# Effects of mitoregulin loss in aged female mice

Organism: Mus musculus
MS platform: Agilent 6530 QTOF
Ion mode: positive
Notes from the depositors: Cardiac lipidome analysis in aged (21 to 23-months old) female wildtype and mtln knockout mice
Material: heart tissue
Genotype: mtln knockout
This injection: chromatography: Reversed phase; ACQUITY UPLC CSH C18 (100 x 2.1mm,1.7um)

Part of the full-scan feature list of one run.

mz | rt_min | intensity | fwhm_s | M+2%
1478.182 | 9.35 | 2.3e3 | 4 | 63
920.643 | 9.35 | 2.2e3 | 11 | -
732.556 | 9.35 | 1.8e3 | 5 | -
893.639 | 9.35 | 1.7e3 | 4 | -
887.663 | 9.35 | 1.6e3 | 11 | -
851.642 | 9.36 | 1.1e4 | 8 | 22
783.581 | 9.36 | 2.7e3 | 8 | -
780.591 | 9.38 | 2.2e4 | 6 | -
822.658 | 9.38 | 8.1e3 | 9 | -
802.619 | 9.38 | 3.4e3 | 4 | -
761.588 | 9.38 | 2.7e3 | 25 | -
1648.329 | 9.38 | 2.6e3 | 6 | 58
807.582 | 9.39 | 1.0e4 | 40 | -
827.648 | 9.39 | 4.0e3 | 11 | -
1626.339 | 9.39 | 3.7e3 | 5 | 52
1228.989 | 9.39 | 2.8e3 | 6 | -
628.563 | 9.39 | 1.6e3 | 20 | -
1622.316 | 9.40 | 6.7e3 | 6 | 61
606.582 | 9.40 | 4.2e3 | 7 | -
1600.336 | 9.41 | 8.9e3 | 5 | 61
819.686 | 9.41 | 8.8e3 | 11 | -
1574.323 | 9.41 | 7.0e3 | 5 | 54
823.162 | 9.41 | 6.6e3 | 9 | -
801.661 | 9.41 | 5.7e3 | 9 | -
1603.324 | 9.41 | 3.4e3 | 6 | 44
1577.312 | 9.41 | 2.0e3 | 6 | 47
1596.304 | 9.42 | 5.6e3 | 6 | 58
1215.985 | 9.42 | 3.3e3 | 6 | -
475.414 | 9.42 | 1.6e3 | 7 | -
825.627 | 9.44 | 1.4e4 | 10 | -
793.670 | 9.44 | 9.3e3 | 9 | 19
1202.979 | 9.44 | 2.5e3 | 6 | -
830.579 | 9.44 | 2.3e3 | 17 | -
812.627 | 9.45 | 8.9e3 | 11 | -
877.639 | 9.45 | 6.6e3 | 10 | 25
824.153 | 9.45 | 2.9e3 | 9 | -
907.627 | 9.45 | 2.8e3 | 10 | 29
802.166 | 9.45 | 2.0e3 | 7 | -
758.222 | 9.47 | 3.6e3 | 7 | 52
894.631 | 9.47 | 2.6e3 | 13 | 36
959.552 | 9.47 | 2.2e3 | 10 | -
867.627 | 9.47 | 1.6e3 | 9 | -
838.634 | 9.48 | 1.4e4 | 9 | -
842.664 | 9.48 | 6.6e3 | 11 | 24
1378.153 | 9.48 | 2.8e3 | 4 | 53
1076.672 | 9.48 | 2.8e3 | 6 | 29
861.661 | 9.48 | 2.1e3 | 10 | -
854.613 | 9.48 | 2.0e3 | 6 | -
857.605 | 9.48 | 1.7e3 | 9 | -
797.051 | 9.49 | 2.8e3 | 6 | -
586.541 | 9.51 | 5.1e3 | 6 | -
796.051 | 9.51 | 3.4e3 | 6 | -
607.471 | 9.51 | 3.3e3 | 5 | 16
783.594 | 9.51 | 3.1e3 | 9 | -
1160.001 | 9.51 | 2.8e3 | 4 | 35
1404.171 | 9.51 | 2.0e3 | 5 | 50
864.643 | 9.51 | 1.7e3 | 9 | -
591.497 | 9.52 | 1.1e4 | 6 | 10
778.579 | 9.52 | 1.9e3 | 14 | -
531.036 | 9.52 | 1.8e3 | 6 | -
1186.016 | 9.53 | 7.2e3 | 4 | 37
1147.618 | 9.53 | 2.8e3 | 5 | -
508.509 | 9.53 | 2.8e3 | 7 | -
828.642 | 9.53 | 2.0e3 | 5 | -
1226.737 | 9.54 | 1.5e4 | 6 | 65
633.486 | 9.54 | 1.2e4 | 6 | 20
756.589 | 9.54 | 6.2e3 | 7 | -
415.212 | 9.54 | 4.5e3 | 8 | -
1198.704 | 9.54 | 3.6e3 | 6 | 64
892.676 | 9.54 | 2.8e3 | 9 | -
1148.605 | 9.54 | 2.1e3 | 6 | -
1236.031 | 9.54 | 1.7e3 | 4 | -
1212.033 | 9.55 | 1.1e4 | 6 | 39
866.663 | 9.55 | 2.5e3 | 7 | -
1262.049 | 9.58 | 1.0e4 | 6 | -
651.552 | 9.58 | 1.9e3 | 5 | -
744.648 | 9.59 | 3.0e3 | 7 | -
682.637 | 9.59 | 2.0e3 | 6 | -
773.608 | 9.59 | 1.9e3 | 6 | -
734.582 | 9.59 | 1.9e3 | 9 | -
385.298 | 9.60 | 9.7e3 | 6 | -
1312.064 | 9.60 | 5.9e3 | 5 | 44
690.601 | 9.60 | 5.5e3 | 6 | 12
386.299 | 9.60 | 4.4e3 | 6 | -
732.647 | 9.60 | 4.0e3 | 5 | -
704.594 | 9.60 | 1.9e3 | 8 | -
746.660 | 9.60 | 1.8e3 | 4 | -
688.590 | 9.61 | 8.1e3 | 6 | -
693.547 | 9.63 | 9.4e3 | 7 | 14
709.522 | 9.63 | 3.1e3 | 7 | 39
1288.066 | 9.64 | 5.7e3 | 6 | 44
1239.053 | 9.64 | 4.4e3 | 4 | 15
748.587 | 9.65 | 2.9e3 | 8 | -
868.679 | 9.66 | 3.2e3 | 11 | 23
708.653 | 9.66 | 2.3e3 | 9 | 21
719.577 | 9.66 | 1.9e3 | 6 | -
1264.061 | 9.67 | 6.5e3 | 10 | 38
1261.100 | 9.67 | 3.0e3 | 6 | -
121.051 | 9.67 | 1.8e3 | 127 | -
240.153 | 9.67 | 1.8e3 | 54 | -
774.604 | 9.68 | 4.2e3 | 9 | 21
816.688 | 9.70 | 6.2e3 | 8 | -
810.626 | 9.70 | 4.2e3 | 3 | -
1237.101 | 9.71 | 9.2e3 | 7 | 44
1210.136 | 9.71 | 4.9e3 | 5 | 51
832.657 | 9.71 | 3.7e3 | 8 | -
576.571 | 9.72 | 8.3e3 | 7 | 20
632.538 | 9.72 | 6.0e3 | 7 | -
600.588 | 9.72 | 3.1e3 | 7 | -
791.670 | 9.72 | 1.9e3 | 6 | -
681.687 | 9.73 | 1.8e4 | 7 | 15
695.703 | 9.73 | 1.1e4 | 8 | 13
806.617 | 9.73 | 8.5e3 | 3 | -
667.670 | 9.73 | 3.0e3 | 7 | -
811.644 | 9.73 | 2.6e3 | 3 | -
853.481 | 9.74 | 7.6e3 | 6 | 19
790.677 | 9.74 | 5.0e3 | 6 | -
784.663 | 9.74 | 4.6e3 | 6 | -
653.655 | 9.76 | 2.7e3 | 6 | -
397.202 | 9.76 | 2.6e3 | 6 | -
566.553 | 9.76 | 2.2e3 | 6 | -
478.389 | 9.76 | 2.0e3 | 36 | -
263.129 | 9.76 | 1.7e3 | 6 | -
659.502 | 9.77 | 1.5e4 | 11 | 18
391.285 | 9.77 | 3.2e3 | 105 | -
664.588 | 9.78 | 5.7e3 | 7 | 28
529.461 | 9.79 | 5.9e3 | 6 | 11
733.473 | 9.79 | 4.4e3 | 10 | -
668.596 | 9.80 | 2.2e4 | 7 | 14
646.613 | 9.80 | 2.1e4 | 6 | 14
733.718 | 9.80 | 1.1e4 | 6 | 17
747.733 | 9.80 | 6.9e3 | 6 | 18
827.699 | 9.80 | 6.2e3 | 7 | 21
628.600 | 9.80 | 2.7e3 | 6 | -
721.718 | 9.81 | 1.1e4 | 6 | 16
684.569 | 9.81 | 3.8e3 | 6 | -
693.686 | 9.81 | 2.1e3 | 13 | -
707.703 | 9.83 | 1.8e4 | 6 | 15
526.886 | 9.83 | 1.0e4 | 6 | -
1052.764 | 9.83 | 8.8e3 | 6 | 54
1288.183 | 9.83 | 4.2e3 | 5 | -
811.615 | 9.83 | 2.8e3 | 16 | -
626.604 | 9.83 | 2.4e3 | 9 | -
719.702 | 9.83 | 2.4e3 | 6 | -
973.564 | 9.83 | 1.7e3 | 8 | -
602.586 | 9.84 | 5.7e3 | 6 | 16
1262.167 | 9.84 | 5.6e3 | 5 | -
807.681 | 9.84 | 3.4e3 | 5 | -
732.470 | 9.85 | 8.0e3 | 11 | -
658.554 | 9.85 | 7.3e3 | 7 | -
891.653 | 9.85 | 3.2e3 | 8 | 30
839.642 | 9.85 | 2.8e3 | 6 | 36
833.702 | 9.85 | 2.8e3 | 4 | -
830.660 | 9.85 | 2.6e3 | 6 | -
746.608 | 9.87 | 8.3e3 | 6 | 18
767.538 | 9.89 | 5.4e3 | 6 | 25
211.193 | 9.93 | 3.1e3 | 48 | -
808.597 | 9.94 | 2.0e3 | 7 | -
669.547 | 9.96 | 9.8e3 | 3 | 15
664.587 | 9.96 | 5.7e3 | 7 | 17
685.501 | 9.96 | 4.2e3 | 4 | 25
776.651 | 9.97 | 4.8e3 | 9 | -
638.654 | 10.00 | 2.4e3 | 7 | -
618.581 | 10.00 | 2.3e3 | 6 | -
615.580 | 10.02 | 2.4e4 | 6 | 10
261.131 | 10.02 | 7.4e3 | 31 | -
631.553 | 10.02 | 3.5e3 | 5 | 21
666.682 | 10.02 | 2.8e3 | 8 | -
668.475 | 10.04 | 6.3e3 | 6 | -
669.978 | 10.04 | 2.2e3 | 6 | -
242.284 | 10.05 | 2.7e3 | 147 | -
239.224 | 10.08 | 5.2e3 | 33 | 37
331.161 | 10.09 | 6.5e3 | 19 | -
217.104 | 10.09 | 6.3e3 | 51 | -
677.551 | 10.10 | 1.8e3 | 8 | -
303.129 | 10.11 | 6.9e3 | 20 | -
305.157 | 10.11 | 2.6e3 | 31 | -
317.145 | 10.12 | 1.2e4 | 19 | -
630.581 | 10.15 | 1.5e4 | 7 | 12
608.599 | 10.15 | 8.6e3 | 7 | 13
803.696 | 10.15 | 2.4e3 | 6 | -
709.718 | 10.15 | 2.3e3 | 9 | -
662.605 | 10.15 | 2.3e3 | 9 | -
918.694 | 10.15 | 2.2e3 | 3 | -
590.587 | 10.15 | 1.8e3 | 6 | -
225.209 | 10.16 | 6.6e3 | 33 | 39
820.665 | 10.16 | 2.7e3 | 9 | -
758.591 | 10.16 | 2.1e3 | 10 | -
413.267 | 10.16 | 2.0e3 | 31 | -
646.557 | 10.16 | 1.8e3 | 9 | -
131.162 | 10.17 | 6.1e3 | 104 | -
918.685 | 10.18 | 1.9e3 | 6 | 32
833.241 | 10.18 | 1.9e3 | 6 | -
832.240 | 10.19 | 2.1e3 | 6 | -
834.241 | 10.19 | 1.7e3 | 6 | 31
680.578 | 10.21 | 3.4e3 | 6 | -
685.533 | 10.21 | 2.7e3 | 7 | -
841.712 | 10.21 | 2.0e3 | 10 | -
695.559 | 10.21 | 2.0e3 | 6 | -
810.065 | 10.23 | 3.0e3 | 6 | 29
811.597 | 10.23 | 2.4e3 | 9 | -
819.680 | 10.24 | 2.9e3 | 8 | -
540.375 | 10.24 | 2.2e3 | 9 | -
634.614 | 10.25 | 1.2e4 | 7 | 14
818.694 | 10.25 | 8.5e3 | 8 | -
735.735 | 10.25 | 3.5e3 | 6 | 17
672.570 | 10.25 | 3.5e3 | 7 | 24
922.664 | 10.25 | 2.1e3 | 8 | -
616.601 | 10.25 | 2.0e3 | 7 | -
656.596 | 10.26 | 2.0e4 | 7 | 12
721.719 | 10.26 | 5.2e3 | 7 | 16
905.671 | 10.26 | 4.6e3 | 7 | 23
853.658 | 10.26 | 4.1e3 | 5 | 27
821.706 | 10.26 | 3.9e3 | 5 | -
838.187 | 10.26 | 3.1e3 | 5 | -
840.680 | 10.26 | 2.1e3 | 7 | -
870.696 | 10.26 | 1.9e3 | 11 | 41
987.579 | 10.28 | 2.1e3 | 9 | -
706.600 | 10.28 | 2.1e3 | 6 | -
711.553 | 10.28 | 1.9e3 | 6 | -
619.528 | 10.34 | 1.0e4 | 6 | 11
1216.067 | 10.34 | 2.1e3 | 4 | 40
635.501 | 10.35 | 4.2e3 | 4 | 18
113.108 | 10.36 | 1.6e3 | 63 | -
614.573 | 10.37 | 7.2e3 | 4 | -
888.536 | 10.37 | 5.4e3 | 6 | -
681.488 | 10.37 | 2.7e3 | 21 | -
476.320 | 10.37 | 1.9e3 | 11 | -
661.518 | 10.37 | 1.8e3 | 4 | -
118.086 | 10.38 | 2.6e4 | 89 | -
806.574 | 10.38 | 1.2e4 | 15 | -
640.589 | 10.38 | 8.7e3 | 6 | -
835.609 | 10.38 | 7.0e3 | 16 | -
844.681 | 10.38 | 5.6e3 | 14 | -
810.602 | 10.38 | 5.5e3 | 11 | -
894.696 | 10.38 | 4.3e3 | 5 | -
871.508 | 10.38 | 3.7e3 | 3 | -
808.584 | 10.38 | 3.2e3 | 4 | -
788.634 | 10.38 | 2.8e3 | 3 | -
782.572 | 10.38 | 2.7e3 | 5 | -
502.322 | 10.38 | 2.5e3 | 4 | -
876.652 | 10.38 | 2.1e3 | 4 | -
787.659 | 10.40 | 2.7e3 | 3 | -
778.590 | 10.40 | 2.5e3 | 3 | -
841.715 | 10.40 | 2.2e3 | 3 | -
758.575 | 10.40 | 2.2e3 | 4 | -
793.576 | 10.40 | 2.1e3 | 6 | -
893.490 | 10.41 | 4.9e3 | 6 | 54
645.544 | 10.41 | 4.1e3 | 8 | -
356.351 | 10.42 | 2.6e3 | 38 | -
194.117 | 10.43 | 4.4e3 | 23 | -
773.356 | 10.43 | 2.6e3 | 18 | -
652.486 | 10.44 | 6.0e3 | 9 | -
840.687 | 10.45 | 3.8e3 | 6 | -
666.609 | 10.45 | 3.0e3 | 11 | -
195.122 | 10.47 | 1.8e4 | 291 | -
766.570 | 10.47 | 2.8e3 | 22 | -
841.700 | 10.47 | 2.7e3 | 8 | -
749.548 | 10.49 | 7.6e3 | 6 | -
330.336 | 10.49 | 2.7e3 | 33 | -
778.592 | 10.49 | 2.4e3 | 7 | -
749.750 | 10.50 | 1.8e4 | 6 | -
727.568 | 10.50 | 4.8e3 | 5 | -
792.569 | 10.50 | 4.3e3 | 16 | -
814.682 | 10.50 | 3.9e3 | 6 | -
735.734 | 10.51 | 1.9e4 | 6 | 16
870.695 | 10.51 | 1.3e4 | 6 | -
654.637 | 10.51 | 3.0e3 | 6 | -
787.656 | 10.51 | 2.4e3 | 8 | -
788.629 | 10.51 | 2.4e3 | 6 | -
758.572 | 10.51 | 2.2e3 | 10 | -
801.681 | 10.51 | 2.0e3 | 5 | -
119.089 | 10.51 | 1.8e3 | 9 | -
670.612 | 10.53 | 2.1e4 | 8 | 12
630.619 | 10.53 | 7.5e3 | 6 | -
818.716 | 10.53 | 6.0e3 | 6 | -
807.578 | 10.53 | 6.0e3 | 16 | -
760.588 | 10.53 | 3.0e3 | 7 | -
782.570 | 10.53 | 2.6e3 | 8 | -
786.609 | 10.53 | 2.6e3 | 9 | -
802.649 | 10.53 | 2.1e3 | 4 | -
240.153 | 10.53 | 1.7e3 | 14 | -
723.735 | 10.54 | 2.6e4 | 6 | 14
812.697 | 10.54 | 1.1e4 | 6 | -
836.615 | 10.54 | 2.9e3 | 13 | -
664.458 | 10.54 | 2.0e3 | 14 | -
476.321 | 10.54 | 1.9e3 | 7 | -
604.604 | 10.55 | 1.6e4 | 6 | -
606.619 | 10.55 | 2.7e3 | 6 | -
502.320 | 10.55 | 2.5e3 | 11 | -
681.486 | 10.55 | 2.5e3 | 27 | -
656.585 | 10.55 | 2.3e3 | 5 | -
852.651 | 10.55 | 2.3e3 | 6 | -
687.587 | 10.55 | 1.7e3 | 11 | -
628.621 | 10.56 | 2.8e3 | 6 | -
721.718 | 10.56 | 1.6e3 | 6 | -
660.569 | 10.57 | 7.1e3 | 6 | 26
695.704 | 10.57 | 3.0e3 | 6 | -
113.107 | 10.57 | 1.7e3 | 181 | -
1126.748 | 10.61 | 3.7e3 | 6 | 34
1210.840 | 10.62 | 2.5e3 | 6 | 37
1196.825 | 10.63 | 3.9e3 | 6 | 33
661.479 | 10.63 | 2.1e3 | 6 | -
829.716 | 10.66 | 7.3e3 | 9 | 23
227.207 | 10.66 | 2.4e3 | 6 | -
686.586 | 10.67 | 3.0e3 | 14 | -
227.206 | 10.71 | 3.2e3 | 31 | -
661.479 | 10.77 | 3.3e3 | 9 | -
413.267 | 10.82 | 1.9e3 | 27 | -
173.078 | 10.82 | 1.9e3 | 28 | -
222.113 | 10.85 | 3.1e3 | 70 | -
524.459 | 10.85 | 2.9e3 | 7 | -
241.221 | 10.85 | 2.4e3 | 29 | -
682.599 | 10.86 | 2.4e3 | 7 | -
685.436 | 10.86 | 1.8e3 | 27 | -
862.615 | 10.86 | 1.7e3 | 9 | -
687.554 | 10.86 | 1.6e3 | 6 | -
824.655 | 10.87 | 6.3e3 | 9 | 23
846.637 | 10.87 | 5.4e3 | 9 | 28
708.613 | 10.88 | 2.2e3 | 9 | -
793.733 | 10.90 | 1.8e3 | 6 | -
618.619 | 10.94 | 3.1e3 | 6 | -
636.629 | 10.95 | 1.9e4 | 8 | 13
723.734 | 10.95 | 5.5e3 | 9 | 16
737.749 | 10.95 | 4.8e3 | 9 | 17
674.586 | 10.95 | 3.3e3 | 6 | 21
305.157 | 10.96 | 3.0e3 | 26 | -
642.638 | 10.96 | 1.7e3 | 8 | -
478.389 | 11.05 | 2.6e3 | 38 | -
1028.789 | 11.05 | 2.3e3 | 6 | 49
492.404 | 11.05 | 2.0e3 | 52 | -
1126.746 | 11.06 | 1.8e4 | 5 | 32
1196.824 | 11.06 | 1.0e4 | 6 | 33
1210.840 | 11.06 | 6.7e3 | 6 | 40
846.695 | 11.06 | 6.5e3 | 7 | 18
994.821 | 11.06 | 3.0e3 | 7 | 37
662.643 | 11.06 | 1.8e3 | 7 | 36
788.625 | 11.06 | 1.8e3 | 7 | -
284.177 | 11.06 | 1.7e3 | 42 | -
843.725 | 11.07 | 7.6e3 | 6 | 18
197.081 | 11.07 | 5.5e3 | 6 | -
797.643 | 11.07 | 4.9e3 | 6 | 20
842.696 | 11.07 | 3.9e3 | 9 | -
792.558 | 11.07 | 2.8e3 | 9 | -
502.322 | 11.07 | 2.5e3 | 11 | -
841.660 | 11.07 | 2.1e3 | 9 | -
811.606 | 11.07 | 1.9e3 | 6 | -
872.710 | 11.08 | 6.1e3 | 6 | 20
884.743 | 11.08 | 2.7e3 | 6 | 30
887.613 | 11.08 | 2.1e3 | 8 | 27
897.752 | 11.09 | 2.2e3 | 9 | -
969.520 | 11.09 | 2.2e3 | 7 | -
939.584 | 11.09 | 1.9e3 | 7 | -
896.746 | 11.11 | 2.2e3 | 11 | -
240.152 | 11.11 | 1.9e3 | 77 | -
796.634 | 11.11 | 1.8e3 | 9 | -
642.604 | 11.12 | 3.1e3 | 6 | -
515.425 | 11.14 | 1.8e3 | 12 | -
104.134 | 11.15 | 5.8e3 | 158 | -
100.112 | 11.19 | 1.9e3 | 65 | -
225.209 | 11.21 | 8.4e3 | 30 | -
217.104 | 11.21 | 8.0e3 | 30 | -
173.078 | 11.21 | 1.9e3 | 29 | -
746.749 | 11.25 | 2.5e3 | 8 | 21
261.131 | 11.26 | 8.3e3 | 30 | -
659.644 | 11.26 | 4.0e3 | 7 | 20
681.625 | 11.26 | 2.7e3 | 7 | -
760.765 | 11.26 | 2.4e3 | 8 | -
1224.854 | 11.32 | 2.5e3 | 6 | 33
1154.776 | 11.32 | 1.9e3 | 6 | 34
650.645 | 11.33 | 2.6e4 | 6 | 13
737.749 | 11.33 | 8.1e3 | 6 | 16
751.764 | 11.33 | 7.3e3 | 6 | 14
688.601 | 11.33 | 4.1e3 | 6 | 24
632.634 | 11.33 | 3.7e3 | 7 | 21
656.652 | 11.33 | 2.5e3 | 7 | -
1238.868 | 11.33 | 1.8e3 | 6 | 40
239.224 | 11.34 | 6.0e3 | 30 | -
413.267 | 11.35 | 1.7e3 | 28 | -
685.436 | 11.35 | 1.6e3 | 26 | -
331.160 | 11.43 | 9.7e3 | 30 | -
828.651 | 11.43 | 3.2e3 | 6 | 24
305.157 | 11.43 | 3.1e3 | 27 | -
318.148 | 11.44 | 2.5e3 | 31 | -
816.629 | 11.50 | 2.0e3 | 4 | -
840.681 | 11.51 | 4.1e3 | 8 | -
317.144 | 11.54 | 1.7e4 | 33 | -
211.193 | 11.54 | 3.7e3 | 31 | -
652.661 | 11.62 | 2.7e3 | 6 | -
1512.987 | 11.62 | 2.5e3 | 11 | 49
1567.967 | 11.63 | 6.5e3 | 7 | 48
1589.945 | 11.63 | 2.1e3 | 6 | 53
1545.977 | 11.64 | 1.3e4 | 6 | 55
839.668 | 11.64 | 6.3e3 | 11 | -
388.255 | 11.64 | 2.4e3 | 178 | -
914.732 | 11.64 | 1.7e3 | 9 | -
835.593 | 11.65 | 1.7e4 | 13 | -
327.305 | 11.65 | 4.1e3 | 6 | -
149.132 | 11.65 | 2.7e3 | 6 | -
191.179 | 11.65 | 2.5e3 | 8 | -
